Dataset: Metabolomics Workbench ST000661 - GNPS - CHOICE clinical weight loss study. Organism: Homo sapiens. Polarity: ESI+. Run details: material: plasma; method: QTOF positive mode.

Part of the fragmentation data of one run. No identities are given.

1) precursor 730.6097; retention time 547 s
730.6063 100
369.3535 95
184.0715 19
695.5720 10
257.2456 10
367.3567 8
665.4088 7
695.4658 7
327.2346 6
273.2579 6
712.6152 5
161.1365 5
135.1182 4
679.4054 4
287.2723 4

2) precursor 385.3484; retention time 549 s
385.3456 100
367.3386 45
368.4008 10
215.1869 7
161.1308 5
109.1057 4
121.1052 3
199.1433 2

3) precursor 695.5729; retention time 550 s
580.5370 100
369.3516 17
327.2517 10
309.2415 9

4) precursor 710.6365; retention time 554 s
710.6403 100
369.3521 37
577.5190 14
411.3493 11
437.3600 8
409.3359 7
692.6929 5
692.6503 4
395.3645 4
674.6919 4
708.4148 3
692.7170 2
465.4014 2
437.3751 2
367.3547 2
692.6276 2

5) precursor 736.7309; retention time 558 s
736.7257 100
701.5767 27
431.2837 13
179.0018 11
463.3760 9
59.0642 9
719.5847 9
437.3648 8
549.4838 7
718.6282 7
683.5634 7
465.3921 6
439.3801 5
603.5357 5
575.4924 4
701.6772 4
521.4463 3
660.6633 3

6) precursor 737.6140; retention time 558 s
702.5761 100
579.5317 40
550.4881 36
432.2841 25
720.5797 24
578.5484 21
59.0646 18
179.0014 14
684.5629 14
604.5412 14
465.3855 13
431.2783 12
464.3786 12
437.3572 11
719.6166 10
549.5074 10
180.0044 9
370.3626 8

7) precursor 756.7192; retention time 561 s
756.7200 100
184.0736 17
262.2554 13
474.4631 9
236.2397 8
502.4972 7
264.2625 4
551.5123 3
264.2693 3
573.4788 2
500.4866 2
496.3265 2
262.3066 1

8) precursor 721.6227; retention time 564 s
721.6242 100
59.0635 11
719.3205 1
580.5370 1
451.2214 1
719.3613 1

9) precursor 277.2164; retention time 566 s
217.0184 100
277.2181 15
158.0141 15
71.0866 9
177.1252 6
161.1311 6

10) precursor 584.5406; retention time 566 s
584.5369 100
165.0911 84
156.1728 10

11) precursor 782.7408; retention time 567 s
184.0737 100
782.7382 86
264.2679 15
502.4991 14
599.4987 12
723.4836 6
747.6251 6
723.5037 6
551.5084 5

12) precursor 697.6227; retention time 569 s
697.6197 100
59.0634 17
599.4974 14
582.5331 7

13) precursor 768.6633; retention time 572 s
184.0726 100
750.7371 58
627.5255 57
191.1085 44
579.5312 34
751.6443 29
151.0742 26
439.3807 22
184.0963 14
709.5207 14
397.3149 14
308.3293 6

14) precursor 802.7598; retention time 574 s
802.7642 100
601.5198 26
522.5244 22
784.7549 14
520.5099 12
540.5354 10
505.4256 9
503.4122 7
784.5835 6
538.5209 6
184.0748 6
507.4415 3
573.4873 3
531.4383 2
587.5056 2
504.5147 2
564.5342 2
284.2953 2

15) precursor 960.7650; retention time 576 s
960.7648 100
649.5195 39
625.5176 17
943.7446 11
647.5033 10
623.4979 4
639.5062 4
828.6355 4
925.8044 4
623.5185 3
613.4831 3
615.4940 3
900.7875 2
943.7844 2
673.5112 2
651.5466 2
925.7795 2

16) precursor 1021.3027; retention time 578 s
1021.3051 100
59.0639 5
827.1117 2
827.2618 2
633.1835 2

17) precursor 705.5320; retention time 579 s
705.5264 100
387.2456 15
265.2572 13
423.2789 11
349.2737 9
361.2675 8
359.2607 8
377.2594 5
247.2413 3
121.0996 3
423.2628 3
184.0717 3
369.2392 2
405.2641 2
137.1416 1
135.1198 1

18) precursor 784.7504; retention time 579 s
784.7557 100
184.0727 34
264.2677 16
502.4974 15
782.1132 5
262.2514 4
504.5150 3
782.2551 3
185.0777 3
236.2360 2
782.0641 2
528.5113 1

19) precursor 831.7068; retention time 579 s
831.7096 100
795.6539 19
724.3437 10
771.6490 5
59.0650 4
749.6398 3
648.4952 3
472.0612 3
184.0694 3
549.4061 2
415.3480 2
184.0907 2
601.5126 2
59.0843 1
829.1594 1
550.5373 1

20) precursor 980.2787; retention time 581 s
980.2761 100
921.6882 21
355.0716 12
429.0889 11
281.0477 7
921.7598 6
503.1064 5
221.0845 4
944.8112 4
295.1018 4
369.1212 2

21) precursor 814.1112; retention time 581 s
620.0197 100
184.0722 81
264.2542 26
184.0659 22

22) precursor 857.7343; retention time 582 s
857.7261 100
821.6687 17
195.0357 8
59.0654 7
792.5536 6
762.5121 5
797.4984 5
601.5326 4
577.4998 4
821.6171 3
827.6652 3
323.1090 2
774.5356 2
822.6047 2
575.3938 2
219.1416 2
563.4824 2
561.4785 2

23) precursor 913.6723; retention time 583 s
913.6703 100
602.5232 26
601.5174 16
600.5077 10
599.4978 7
896.7287 7
910.8698 2
626.5082 2
614.4880 1
896.7659 1

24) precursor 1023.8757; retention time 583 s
1023.8816 100
184.0732 15
195.0359 2
741.6285 2
941.7014 1
767.6315 1

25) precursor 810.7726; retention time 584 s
810.7659 100
184.0735 73
530.5269 14
551.4991 13
523.4727 12
264.2667 8
549.4908 8
537.4598 5
236.2359 5
751.5022 4
808.0991 4
808.0445 3

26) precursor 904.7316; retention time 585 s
904.7379 100
847.6752 22
559.4718 16
887.7224 8
645.4923 4
647.5024 4
609.4843 3
822.6736 3
623.4917 2
621.4896 2
597.4705 2
631.5142 2
567.4287 1
573.4644 1
607.4665 1
605.5164 1
601.5106 1
599.5262 1

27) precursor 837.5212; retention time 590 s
837.5242 100
533.4565 10
463.4915 9
559.4673 7
535.4622 6
571.4840 6
571.4739 4
340.0057 2
551.5031 2
523.4658 2
184.0792 1
561.4908 1
549.4891 1
531.4401 1

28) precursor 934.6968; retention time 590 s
934.6931 100
603.5375 31
874.6984 21
917.7314 10
577.5266 8
601.5017 8
849.6707 6
59.0735 5
778.6897 5
603.5178 5
601.5194 5
661.4904 4
625.5005 4
577.4996 3
849.6912 3
59.0633 3
827.6680 3
603.5577 2

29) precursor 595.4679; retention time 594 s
595.4667 100
401.1866 20
401.2095 12
161.1284 10
199.1472 5
281.0564 3
177.1661 2
159.1147 1
145.1031 1
105.0690 1

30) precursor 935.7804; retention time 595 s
935.7744 100
850.6913 43
59.0634 5
918.7529 3
